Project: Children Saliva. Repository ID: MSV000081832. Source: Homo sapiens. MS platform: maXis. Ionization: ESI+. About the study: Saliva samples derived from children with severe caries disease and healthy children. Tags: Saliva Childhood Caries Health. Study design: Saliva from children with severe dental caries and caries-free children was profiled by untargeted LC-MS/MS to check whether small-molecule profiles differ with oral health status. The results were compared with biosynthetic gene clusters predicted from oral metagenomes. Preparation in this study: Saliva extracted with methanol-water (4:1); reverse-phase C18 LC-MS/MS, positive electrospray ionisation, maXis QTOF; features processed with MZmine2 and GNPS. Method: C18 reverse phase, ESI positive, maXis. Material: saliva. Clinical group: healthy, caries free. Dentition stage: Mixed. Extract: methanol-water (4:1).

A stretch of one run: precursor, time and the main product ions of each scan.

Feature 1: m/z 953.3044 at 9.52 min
117.088 [33]; 221.084 [26]; 225.035 [30]; 255.997 [27]; 265.018 [25]; 267.003 [33]; 272.904 [29]; 355.069 [46]; 430.094 [71]; 434.107 [44]; 445.110 [30]; 447.125 [29]; 509.254 [24]; 617.120 [24]; 619.458 [31]; 677.481 [28]; 698.980 [39]; 704.538 [26]; 764.198 [46]; 845.551 [30]; 864.542 [23]; 876.254 [25]; 931.598 [27]; 935.161 [25]; 935.595 [35]; 937.651 [28]; 950.646 [36]; 953.300 [100]

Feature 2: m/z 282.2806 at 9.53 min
111.117 [82]; 123.111 [84]; 177.085 [51]; 238.217 [80]; 238.252 [46]; 240.258 [21]; 243.125 [100]

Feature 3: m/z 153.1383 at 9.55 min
110.070 [8]; 124.089 [13]; 153.141 [100]

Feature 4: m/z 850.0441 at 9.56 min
166.133 [20]; 225.911 [20]; 227.929 [19]; 256.978 [10]; 268.004 [9]; 281.242 [14]; 299.217 [9]; 543.375 [14]; 599.409 [9]; 655.965 [9]; 675.981 [7]; 683.519 [7]; 775.749 [17]; 787.418 [8]; 807.997 [100]; 816.270 [7]; 825.712 [13]; 833.515 [12]; 834.652 [10]; 846.760 [9]; 847.946 [10]; 850.039 [27]

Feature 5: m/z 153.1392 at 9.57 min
110.066 [14]; 153.139 [100]

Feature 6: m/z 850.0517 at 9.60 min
117.081 [20]; 187.100 [10]; 199.131 [32]; 227.922 [20]; 237.967 [22]; 243.953 [23]; 297.079 [15]; 299.916 [18]; 339.948 [28]; 343.972 [25]; 371.107 [23]; 451.961 [17]; 461.991 [20]; 543.966 [8]; 596.381 [23]; 623.436 [27]; 624.414 [39]; 660.638 [16]; 663.423 [20]; 675.970 [24]; 695.997 [7]; 807.839 [16]; 808.004 [100]; 808.997 [43]; 810.016 [19]; 835.558 [14]; 847.852 [25]; 850.047 [36]

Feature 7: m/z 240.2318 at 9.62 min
152.143 [12]; 216.011 [12]; 225.088 [11]; 240.235 [100]

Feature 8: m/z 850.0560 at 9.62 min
215.163 [20]; 225.090 [14]; 323.100 [11]; 329.971 [15]; 338.919 [17]; 342.015 [12]; 356.064 [19]; 364.172 [15]; 480.022 [21]; 543.957 [20]; 581.223 [11]; 583.971 [11]; 620.351 [6]; 667.566 [9]; 675.425 [11]; 675.997 [34]; 690.663 [14]; 695.990 [10]; 724.470 [15]; 808.000 [100]; 808.993 [38]; 809.715 [13]; 810.005 [20]; 834.108 [11]; 846.655 [15]; 847.665 [16]; 847.757 [8]; 848.066 [5]

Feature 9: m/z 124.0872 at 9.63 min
105.953 [1]; 124.087 [100]

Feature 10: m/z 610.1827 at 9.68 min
147.066 [21]; 148.067 [8]; 208.040 [15]; 221.088 [19]; 222.092 [10]; 239.092 [24]; 248.998 [13]; 250.967 [6]; 266.998 [38]; 268.976 [6]; 281.053 [16]; 285.018 [12]; 286.012 [10]; 297.076 [8]; 299.064 [22]; 303.027 [7]; 309.335 [8]; 326.967 [9]; 355.066 [65]; 356.074 [32]; 357.061 [9]; 372.118 [10]; 400.986 [11]; 415.036 [9]; 419.010 [9]; 577.122 [6]; 578.105 [6]; 610.191 [100]

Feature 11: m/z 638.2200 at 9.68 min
270.014 [13]; 300.053 [17]; 314.917 [10]; 407.297 [8]; 456.408 [3]; 579.429 [8]; 633.730 [7]; 636.133 [10]; 638.215 [100]

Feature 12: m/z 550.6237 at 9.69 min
191.098 [100]; 306.135 [72]; 313.176 [41]; 329.327 [21]; 395.373 [44]; 465.265 [88]; 517.534 [56]

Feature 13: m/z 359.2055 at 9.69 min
171.119 [66]; 178.094 [79]; 207.100 [81]; 243.126 [68]; 243.192 [83]; 283.155 [100]; 290.140 [80]; 296.951 [13]; 299.180 [51]; 319.210 [60]; 339.222 [72]; 357.225 [77]

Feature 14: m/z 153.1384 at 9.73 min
152.100 [15]; 153.089 [5]; 153.137 [100]

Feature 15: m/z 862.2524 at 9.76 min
199.157 [14]; 223.079 [17]; 253.980 [15]; 301.056 [11]; 356.076 [20]; 415.030 [8]; 430.102 [10]; 481.377 [11]; 535.392 [20]; 571.382 [17]; 653.418 [9]; 659.359 [9]; 663.455 [11]; 707.082 [6]; 819.518 [10]; 842.855 [5]; 858.859 [6]; 859.225 [10]; 859.875 [9]; 862.248 [100]

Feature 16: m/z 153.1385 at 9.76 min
110.074 [17]; 153.139 [100]

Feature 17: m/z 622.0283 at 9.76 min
126.047 [25]; 167.139 [22]; 227.941 [3]; 243.146 [19]; 246.926 [18]; 248.904 [19]; 269.927 [15]; 289.947 [28]; 351.958 [23]; 375.972 [15]; 381.327 [15]; 435.986 [18]; 540.012 [27]; 619.443 [35]; 619.528 [27]; 619.603 [16]; 622.030 [100]

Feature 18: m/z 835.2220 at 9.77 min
223.063 [29]; 225.040 [21]; 226.047 [20]; 267.004 [25]; 267.994 [19]; 281.047 [34]; 283.052 [24]; 299.055 [27]; 301.063 [19]; 302.060 [14]; 309.274 [19]; 355.069 [100]; 356.076 [47]; 357.064 [45]; 357.092 [15]; 359.022 [13]; 371.099 [47]; 372.096 [41]; 373.070 [16]; 401.980 [17]; 414.983 [24]; 431.081 [20]; 445.128 [23]; 446.113 [25]; 612.297 [13]; 831.750 [13]; 832.669 [13]; 835.218 [33]

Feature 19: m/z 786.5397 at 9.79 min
123.091 [15]; 124.088 [100]; 125.081 [17]; 327.079 [9]; 383.142 [11]; 439.205 [20]; 440.211 [10]; 495.266 [28]; 551.336 [11]; 552.331 [10]; 607.391 [26]; 608.380 [6]; 663.456 [52]; 664.459 [20]; 665.461 [9]; 786.540 [4]

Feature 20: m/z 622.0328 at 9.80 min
164.009 [10]; 208.966 [13]; 226.916 [10]; 247.935 [5]; 270.981 [11]; 290.006 [8]; 309.947 [14]; 329.962 [8]; 331.964 [9]; 332.007 [2]; 347.965 [8]; 352.963 [14]; 461.241 [10]; 540.002 [10]; 622.030 [100]

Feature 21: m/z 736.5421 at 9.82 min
75.102 [19]; 237.085 [18]; 252.054 [14]; 327.077 [11]; 383.137 [16]; 439.207 [18]; 495.268 [66]; 496.280 [13]; 497.284 [8]; 551.323 [38]; 552.323 [20]; 553.339 [16]; 607.400 [20]; 608.399 [19]; 610.449 [7]; 647.436 [22]; 649.491 [16]; 663.440 [30]; 663.469 [20]; 664.454 [10]; 665.478 [11]; 666.462 [19]; 708.346 [7]; 732.490 [15]; 733.507 [8]; 734.496 [9]; 734.653 [11]; 736.545 [100]

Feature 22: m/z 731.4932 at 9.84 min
238.972 [4]; 327.082 [7]; 383.144 [9]; 439.206 [8]; 440.212 [5]; 495.266 [11]; 551.321 [15]; 594.226 [4]; 607.401 [15]; 663.457 [16]; 664.451 [14]; 685.467 [4]; 686.442 [65]; 687.442 [100]; 688.443 [29]; 726.478 [4]; 727.459 [5]; 728.459 [7]; 729.647 [4]; 731.489 [97]

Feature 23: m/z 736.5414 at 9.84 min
251.049 [22]; 329.075 [16]; 383.138 [17]; 384.155 [12]; 439.202 [12]; 441.214 [9]; 495.256 [23]; 495.285 [14]; 496.283 [12]; 499.291 [9]; 551.327 [21]; 552.304 [16]; 552.345 [22]; 607.407 [18]; 608.397 [11]; 631.401 [9]; 663.436 [15]; 663.474 [34]; 664.464 [34]; 665.444 [18]; 665.927 [9]; 704.454 [14]; 705.561 [14]; 733.479 [19]; 734.533 [12]; 734.625 [19]; 734.905 [19]; 736.540 [100]

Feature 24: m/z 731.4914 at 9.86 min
213.854 [6]; 251.044 [10]; 256.267 [12]; 282.247 [6]; 327.077 [21]; 383.148 [8]; 415.447 [9]; 439.198 [24]; 495.271 [22]; 551.332 [5]; 552.330 [13]; 553.303 [9]; 607.373 [15]; 608.409 [10]; 663.450 [16]; 663.503 [5]; 664.470 [7]; 668.027 [5]; 686.443 [56]; 687.435 [99]; 688.277 [9]; 688.356 [5]; 688.448 [15]; 688.498 [10]; 727.479 [11]; 729.463 [11]; 729.689 [5]; 731.490 [100]

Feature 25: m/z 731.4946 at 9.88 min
239.192 [18]; 439.186 [11]; 439.223 [27]; 441.213 [17]; 495.261 [12]; 551.356 [10]; 607.389 [8]; 612.452 [9]; 660.445 [7]; 663.451 [29]; 663.543 [12]; 678.496 [16]; 686.440 [39]; 687.445 [100]; 688.307 [13]; 688.383 [11]; 689.436 [11]; 694.691 [12]; 711.591 [5]; 728.485 [11]; 728.704 [8]; 728.788 [9]; 729.685 [8]

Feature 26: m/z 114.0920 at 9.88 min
113.074 [42]; 113.107 [16]; 114.090 [100]; 114.111 [33]

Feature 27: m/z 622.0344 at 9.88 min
290.926 [75]; 292.929 [56]; 309.942 [61]; 338.355 [39]; 354.935 [65]; 371.987 [57]; 390.280 [43]; 413.982 [38]; 455.996 [45]; 477.985 [79]; 539.990 [100]; 555.533 [41]; 589.859 [53]; 619.519 [71]

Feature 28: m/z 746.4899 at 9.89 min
83.060 [59]; 87.053 [16]; 87.067 [13]; 195.100 [18]; 239.001 [23]; 240.976 [16]; 251.052 [45]; 254.992 [27]; 324.072 [17]; 325.076 [32]; 327.068 [13]; 341.063 [15]; 383.137 [15]; 409.178 [14]; 439.202 [23]; 492.850 [17]; 495.248 [18]; 509.289 [21]; 551.322 [42]; 607.409 [14]; 608.398 [14]; 609.388 [20]; 659.506 [16]; 663.451 [100]; 664.458 [71]; 677.490 [15]; 685.434 [13]; 743.521 [46]

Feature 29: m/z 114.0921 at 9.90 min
113.071 [43]; 113.097 [17]; 114.090 [100]; 114.348 [3]

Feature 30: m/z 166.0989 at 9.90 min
124.071 [8]; 124.093 [19]; 124.119 [18]; 125.067 [11]; 125.080 [11]; 129.070 [9]; 138.091 [13]; 166.100 [100]

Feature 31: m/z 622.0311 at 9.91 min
208.928 [6]; 271.927 [7]; 309.321 [10]; 335.982 [10]; 363.270 [5]; 393.957 [5]; 540.007 [14]; 545.541 [7]; 547.569 [7]; 558.023 [8]; 563.442 [8]; 576.497 [10]; 619.484 [8]; 622.030 [100]

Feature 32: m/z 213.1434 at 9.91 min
90.940 [14]; 97.099 [19]; 129.079 [17]; 158.147 [5]; 168.176 [23]; 170.189 [49]; 195.129 [38]; 196.127 [18]; 213.142 [100]

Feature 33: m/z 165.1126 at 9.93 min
80.945 [37]; 83.060 [48]; 107.055 [26]; 124.090 [79]; 125.069 [26]; 137.080 [35]; 138.084 [31]; 147.843 [34]; 165.112 [100]

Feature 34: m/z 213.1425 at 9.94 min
111.035 [16]; 127.026 [11]; 135.093 [14]; 145.039 [11]; 170.160 [10]; 170.191 [16]; 195.134 [6]; 196.203 [5]; 213.141 [100]

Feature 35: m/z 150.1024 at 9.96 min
90.977 [33]; 95.086 [27]; 109.076 [32]; 110.006 [25]; 123.088 [26]; 126.983 [37]; 134.079 [32]; 150.105 [100]

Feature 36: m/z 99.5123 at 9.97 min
78.997 [30]; 88.006 [100]; 90.002 [40]; 97.007 [37]; 98.008 [46]

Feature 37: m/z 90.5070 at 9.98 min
77.999 [12]; 78.997 [16]; 79.019 [5]; 79.996 [19]; 82.996 [6]; 83.995 [4]; 84.995 [6]; 87.004 [28]; 88.004 [100]; 89.003 [11]

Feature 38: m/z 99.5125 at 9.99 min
77.997 [14]; 79.000 [9]; 79.993 [7]; 83.996 [18]; 84.994 [9]; 87.004 [12]; 88.005 [60]; 89.001 [53]; 91.006 [22]; 92.942 [7]; 93.002 [6]; 97.009 [100]; 98.007 [7]

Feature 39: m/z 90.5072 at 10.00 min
77.998 [14]; 78.999 [24]; 83.995 [7]; 87.005 [100]; 88.006 [71]; 89.003 [26]
